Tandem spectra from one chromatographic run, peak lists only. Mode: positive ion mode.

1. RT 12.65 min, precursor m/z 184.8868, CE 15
TALL:
156.0846; 130.0672; 120.9186; 143.0690; 147.0768

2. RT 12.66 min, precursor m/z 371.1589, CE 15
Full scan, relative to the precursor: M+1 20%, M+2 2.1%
TALL:
263.0872; 153.0902; 297.8105; 312.3159; 324.1715; 303.0522; 325.3217

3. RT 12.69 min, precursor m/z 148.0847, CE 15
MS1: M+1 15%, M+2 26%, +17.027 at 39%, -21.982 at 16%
TALL:
148.0847; 128.0594; 109.0728; 135.0937

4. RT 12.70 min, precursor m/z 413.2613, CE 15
TALL:
371.1581; 302.1375; 118.1328; 337.3653; 239.0231; 356.1888
MEDIUM:
117.0667; 307.9933; 184.8895; 320.6647; 346.7529; 372.3325

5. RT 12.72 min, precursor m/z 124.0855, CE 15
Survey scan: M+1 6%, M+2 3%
TALL:
124.0820
MEDIUM:
102.9788; 114.0564; 121.0138

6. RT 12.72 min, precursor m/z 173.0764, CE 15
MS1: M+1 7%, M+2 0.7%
TALL:
155.0650; 105.0570; 160.1125; 120.0807; 133.0864; 118.0644; 158.0100; 132.0818; 136.0841

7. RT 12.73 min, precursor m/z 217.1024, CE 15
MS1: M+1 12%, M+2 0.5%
TALL:
217.1045; 117.0587; 158.0698; 110.0548; 131.0699; 204.1606
MEDIUM:
144.0685; 166.0744; 132.0795; 135.0657; 161.1057; 188.1070

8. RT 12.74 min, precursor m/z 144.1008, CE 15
TALL:
135.9002; 144.1003; 117.0688; 130.0589; 105.9510; 131.0739

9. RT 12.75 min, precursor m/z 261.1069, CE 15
TALL:
247.0894; 142.0827; 162.0992; 147.1159; 188.1157; 244.1699; 117.0560; 152.0776; 176.1078; 135.0823

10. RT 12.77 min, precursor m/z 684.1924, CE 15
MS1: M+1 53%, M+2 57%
TALL:
341.0136; 207.0300; 221.0798; 429.0850; 228.1835; 684.1998; 429.0771; 356.7170; 266.9962; 602.4081
MEDIUM:
355.0639; 344.6967; 147.0635; 509.8485; 342.0134; 421.2221; 531.7181; 362.4198; 166.0056; 376.0784; 453.4588; 355.0712

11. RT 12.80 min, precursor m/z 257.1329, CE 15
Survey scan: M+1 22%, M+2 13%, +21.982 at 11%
TALL:
257.1336; 106.0643; 161.0542; 147.0730
MEDIUM:
213.1546; 148.1074; 232.1296; 146.0844; 183.0841; 200.1072

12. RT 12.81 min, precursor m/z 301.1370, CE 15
TALL:
261.0347; 175.0341; 229.1657; 248.0878; 173.0784; 172.1104; 243.1493
MEDIUM:
105.0672; 234.2026; 291.2256; 255.1519

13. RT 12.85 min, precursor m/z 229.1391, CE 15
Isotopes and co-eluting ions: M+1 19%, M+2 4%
TALL:
229.1394; 144.1888; 173.9894; 174.1288; 189.0977; 203.0868; 172.0766; 146.0719; 154.0759; 225.8168; 137.0749; 158.9430; 163.9440; 171.8731; 174.0190; 219.8271; 161.1048; 145.0731; 185.1208; 123.0765; 180.0952; 190.0964

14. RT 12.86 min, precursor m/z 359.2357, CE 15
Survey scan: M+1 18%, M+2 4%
TALL:
359.2359
MEDIUM:
339.2345; 326.0912; 185.1125; 320.2129; 313.1987; 119.0851; 222.0638; 235.9429; 326.8351; 220.1695; 269.2963

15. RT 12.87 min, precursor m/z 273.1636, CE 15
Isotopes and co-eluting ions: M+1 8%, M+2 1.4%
TALL:
229.1392; 105.0675; 232.1345; 190.0968; 185.0373; 232.1716; 192.0746; 148.0882; 259.1422; 173.0621; 136.0857; 192.1362; 214.1219; 115.0901; 197.0350; 227.1526; 155.0829

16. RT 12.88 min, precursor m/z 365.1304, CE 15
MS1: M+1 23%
TALL:
365.1357; 341.3308; 204.9711; 184.8890; 205.0802; 325.9806; 326.9892; 180.8759; 122.9313; 217.0701; 326.9540

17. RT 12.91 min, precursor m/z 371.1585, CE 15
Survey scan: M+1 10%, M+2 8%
TALL:
135.0025; 189.9459; 308.0644; 276.8357; 186.1876; 304.3736; 221.8230; 116.0299; 282.7901; 120.0279; 298.7388; 345.0056; 191.1520; 158.8701; 212.1953; 266.3217; 186.0386; 233.2117; 273.2437; 332.1853; 119.1320; 223.1137

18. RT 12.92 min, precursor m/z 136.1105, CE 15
TALL:
110.0242; 121.0866; 120.0738; 120.0784
MEDIUM:
114.1331; 110.0836

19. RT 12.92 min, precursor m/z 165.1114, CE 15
TALL:
124.0865; 159.9425; 107.0569; 124.0823; 135.0883; 150.9103
MEDIUM:
135.0965; 127.0512; 150.1113; 151.0630; 150.0979; 123.0743; 138.0956

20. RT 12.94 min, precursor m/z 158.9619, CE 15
TALL:
144.0787; 147.0531; 146.0806; 142.0592; 120.0780; 157.0780; 143.0747

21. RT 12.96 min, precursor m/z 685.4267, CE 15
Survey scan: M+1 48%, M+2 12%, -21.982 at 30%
TALL:
685.4269
MEDIUM:
342.0146; 341.0110; 125.9515; 429.0904; 544.0573; 209.1272; 356.0734; 221.0816; 370.3719; 628.8215; 259.8112; 282.0418; 207.0306; 479.4348; 341.0176; 335.1701
SHORT:
401.9814; 293.2522; 341.1128; 462.3100; 118.8626

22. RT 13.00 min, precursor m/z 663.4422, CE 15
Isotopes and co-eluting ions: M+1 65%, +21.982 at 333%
TALL:
495.2582; 551.3215; 327.0744
MEDIUM:
383.1370; 607.3816; 440.2035; 496.2623; 439.1985; 608.3815; 663.4388; 553.3309; 329.0756; 497.2673; 608.3719; 384.1449; 583.6458; 384.1346; 307.1004
SHORT:
283.2654; 277.2201; 534.2097; 328.0830

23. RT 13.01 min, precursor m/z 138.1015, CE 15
TALL:
120.0763; 138.1003

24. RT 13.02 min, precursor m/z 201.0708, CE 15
TALL:
148.1099; 115.0526; 189.1015

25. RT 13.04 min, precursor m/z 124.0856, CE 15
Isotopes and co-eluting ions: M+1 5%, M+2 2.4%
TALL:
124.0845
MEDIUM:
120.9856; 106.0468; 122.0016; 110.8822; 107.9778; 100.9247; 112.1066

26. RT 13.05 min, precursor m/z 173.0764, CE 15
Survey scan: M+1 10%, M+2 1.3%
TALL:
145.0895; 133.0744; 103.0564; 145.0740; 157.0734
MEDIUM:
122.0830

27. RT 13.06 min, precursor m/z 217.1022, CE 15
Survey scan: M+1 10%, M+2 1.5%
TALL:
161.0726; 187.1050; 108.0807; 177.0475; 203.1360; 175.1363

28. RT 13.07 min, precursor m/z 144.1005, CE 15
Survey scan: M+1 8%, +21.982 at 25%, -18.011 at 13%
TALL:
128.0476; 107.0566; 108.0649; 144.0994; 103.9526; 130.0636

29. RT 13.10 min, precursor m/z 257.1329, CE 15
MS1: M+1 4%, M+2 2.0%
TALL:
176.1196; 212.9463; 154.1575; 183.0874; 127.8423; 172.0616; 163.9636; 252.9106; 158.9552; 114.9424; 123.8370; 190.0405; 214.1993; 173.0527; 144.8273; 218.0001; 105.8571
MEDIUM:
190.1267; 177.9829; 247.8468; 203.8268; 167.0720

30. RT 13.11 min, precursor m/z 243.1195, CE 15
TALL:
176.1179; 124.0861; 202.0896; 148.0738; 131.0575; 200.1408; 115.0503; 148.0858; 124.0829; 214.1163; 112.8746; 186.1184

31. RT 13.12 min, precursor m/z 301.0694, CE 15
TALL:
127.1025; 118.9651; 255.1542; 255.1609; 272.1936; 151.0612; 252.2686
MEDIUM:
204.1702; 301.0701

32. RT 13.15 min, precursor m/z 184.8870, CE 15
TALL:
127.1587; 145.0745
MEDIUM:
146.9139

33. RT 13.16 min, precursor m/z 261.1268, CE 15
TALL:
204.0402; 188.1438; 178.1538; 185.1067; 205.0873; 146.0951; 111.0465; 152.0530; 193.0271; 188.1356; 203.1113

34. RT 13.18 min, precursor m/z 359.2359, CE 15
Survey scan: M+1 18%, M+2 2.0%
TALL:
359.2361
MEDIUM:
118.0711; 292.9570; 313.1913; 164.0066; 290.7182; 299.9621; 195.8427; 264.8625; 279.7543; 194.1526; 236.1223; 312.0881; 238.1280; 272.7092; 340.1569
SHORT:
193.9271; 197.0192; 232.9602; 290.9617; 333.9360; 326.0240

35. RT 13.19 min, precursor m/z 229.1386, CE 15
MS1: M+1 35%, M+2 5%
TALL:
229.1380
MEDIUM:
148.0871; 132.0808; 162.0995; 143.0680; 116.1093; 105.0674; 110.0790; 127.0503; 191.1295; 172.0853; 145.0762; 154.9890; 189.1157; 192.0786; 132.0552; 161.0551; 174.1278; 216.0232; 147.0917; 159.1402; 158.0959

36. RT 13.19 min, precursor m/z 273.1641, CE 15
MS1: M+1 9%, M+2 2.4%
TALL:
273.1660
MEDIUM:
109.0646; 106.0239; 171.1060; 192.0784; 170.0812; 231.0755; 198.1136; 230.0714; 109.0837; 115.0919; 167.0732; 234.8180; 165.1100; 148.0840

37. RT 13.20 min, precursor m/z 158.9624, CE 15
TALL:
117.0562; 131.0574; 120.0785; 152.8752

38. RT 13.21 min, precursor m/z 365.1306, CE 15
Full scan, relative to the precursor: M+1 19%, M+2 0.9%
TALL:
365.1294; 192.9396; 196.9353; 184.0440; 223.0827; 105.0688; 165.0691; 173.2142

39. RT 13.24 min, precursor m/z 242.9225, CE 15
TALL:
163.0971; 162.0883; 130.0242; 120.0785; 185.0175; 197.1612; 145.0736; 188.0951; 146.0792; 126.9847; 158.0719; 192.9914; 233.8481; 172.1096

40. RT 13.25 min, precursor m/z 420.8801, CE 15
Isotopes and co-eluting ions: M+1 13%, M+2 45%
TALL:
158.9641; 301.1700; 223.0931; 315.7260; 218.9175; 140.9053; 373.9223; 154.0388; 158.0284; 366.1391; 217.0873; 165.1087; 219.2085; 359.9998; 383.9697; 290.7909; 365.1940

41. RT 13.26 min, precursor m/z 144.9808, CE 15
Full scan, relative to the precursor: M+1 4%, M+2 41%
TALL:
105.9534; 103.9542; 132.0803; 143.0694; 117.0633; 124.8941

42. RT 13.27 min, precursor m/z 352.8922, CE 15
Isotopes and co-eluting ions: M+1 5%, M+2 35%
TALL:
230.1389; 148.0859
MEDIUM:
145.0721; 189.1126; 125.0898; 271.1589; 220.0819; 215.2498; 257.1057; 180.0928; 239.1287; 304.2157; 142.8769; 103.0742; 310.7612; 205.8914; 231.1412; 232.8630; 231.1303; 149.0687; 149.0821; 195.0982

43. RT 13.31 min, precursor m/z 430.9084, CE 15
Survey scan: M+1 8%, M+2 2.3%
TALL:
158.9620
MEDIUM:
226.9487; 157.0779; 419.3673; 388.9608; 103.9185; 415.2330; 392.4585; 175.8224; 160.0827; 270.9329; 110.9975; 377.2995; 227.0932; 291.1605; 380.1017; 383.7012; 408.2353; 206.7857; 168.8890; 278.1164; 403.0019

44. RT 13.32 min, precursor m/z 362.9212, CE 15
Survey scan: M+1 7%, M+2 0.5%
TALL:
239.1012; 288.9047; 258.1921; 321.2067; 252.1568; 266.1122; 341.0668; 280.1252; 356.2397; 326.3830
MEDIUM:
200.1140; 290.1815; 272.1889; 336.1523; 354.9478; 305.1674; 329.6664; 189.1141; 321.1456; 344.1378; 347.8058

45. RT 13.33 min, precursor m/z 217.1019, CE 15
TALL:
177.1239; 162.0632; 156.0764; 135.0870; 134.0619; 121.0754; 150.9794; 175.0970; 152.1176; 102.1322; 145.0744

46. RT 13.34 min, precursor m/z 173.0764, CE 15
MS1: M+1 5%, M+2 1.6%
TALL:
158.0705; 157.0909; 120.0521; 120.0784; 171.0745; 157.0389; 145.0849; 127.0478; 154.1032; 105.0676; 147.0891; 117.0541; 159.0767; 133.0793; 135.0874; 132.0547; 161.0780; 161.1213

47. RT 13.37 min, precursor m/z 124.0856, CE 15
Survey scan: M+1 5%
TALL:
106.1061; 114.9072; 121.8512; 110.0491; 116.1584; 118.0106; 111.8655

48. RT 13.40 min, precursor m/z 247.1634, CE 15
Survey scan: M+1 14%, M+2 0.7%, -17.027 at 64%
TALL:
160.0412; 239.8176; 161.8799; 161.9213; 208.0387; 107.0585; 207.0212; 165.0196; 140.9165; 118.9459; 130.9548; 132.8851; 163.1115; 187.1066; 212.8387; 189.1080

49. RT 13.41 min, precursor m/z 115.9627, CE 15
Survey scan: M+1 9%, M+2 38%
TALL:
114.2308

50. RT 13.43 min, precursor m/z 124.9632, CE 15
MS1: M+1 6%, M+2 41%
TALL:
102.0216; 107.9023; 105.0763; 118.0386

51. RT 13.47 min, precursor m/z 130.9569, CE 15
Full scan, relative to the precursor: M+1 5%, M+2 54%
TALL:
124.9625; 100.9569; 126.9576; 119.9556; 119.9524

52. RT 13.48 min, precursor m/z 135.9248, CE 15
TALL:
109.8736

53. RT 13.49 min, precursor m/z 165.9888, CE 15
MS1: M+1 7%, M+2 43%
TALL:
109.9602; 128.0605

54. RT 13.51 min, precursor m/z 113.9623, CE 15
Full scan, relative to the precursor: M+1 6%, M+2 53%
TALL:
102.0892; 110.8163; 108.6581; 100.5404; 101.1171; 104.2197; 102.2581; 106.4744; 108.3272; 104.9448; 111.7083; 109.2085

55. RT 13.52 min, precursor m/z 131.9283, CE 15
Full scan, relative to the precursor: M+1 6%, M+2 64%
TALL:
116.9644; 118.0689; 125.9686; 115.9591; 105.0450; 127.9613

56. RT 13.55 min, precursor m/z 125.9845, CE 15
TALL:
114.8599

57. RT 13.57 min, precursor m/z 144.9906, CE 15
TALL:
103.1172; 104.0907; 137.8778; 139.0820; 127.1390; 140.9217; 117.0112; 122.0865; 103.9547
MEDIUM:
105.9548; 105.0006

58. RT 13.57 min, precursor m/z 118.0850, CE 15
TALL:
106.7340; 105.6592; 106.9769

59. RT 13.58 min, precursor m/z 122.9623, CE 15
TALL:
122.0250

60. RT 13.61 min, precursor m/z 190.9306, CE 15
TALL:
135.0408; 105.9406; 134.9033; 134.8918; 110.9722; 168.9230; 111.9690; 107.0499; 175.1075; 163.0747; 109.9580; 112.9906; 104.9580; 107.9567

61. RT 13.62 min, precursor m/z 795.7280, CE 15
TALL:
546.2827; 317.6624; 555.2877; 594.7083; 321.1084
MEDIUM:
645.9706; 666.6294; 726.6118; 241.1329; 672.5555; 677.6318; 346.1495; 621.6519; 674.0580; 591.7614

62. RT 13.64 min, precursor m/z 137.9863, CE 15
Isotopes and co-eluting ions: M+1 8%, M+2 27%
TALL:
107.4533; 134.7511; 127.4723
MEDIUM:
112.3686; 107.1088; 114.9049; 124.4487; 119.3391; 132.6167; 115.6052

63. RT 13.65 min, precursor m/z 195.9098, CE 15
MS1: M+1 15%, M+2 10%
TALL:
157.9221; 114.9329; 116.9308; 172.9387; 135.9484; 113.9604; 114.0468; 189.8671; 173.0613; 113.9656; 114.9623; 112.9751; 123.1627; 179.8065

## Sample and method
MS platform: Waters SYNAPT G2-S
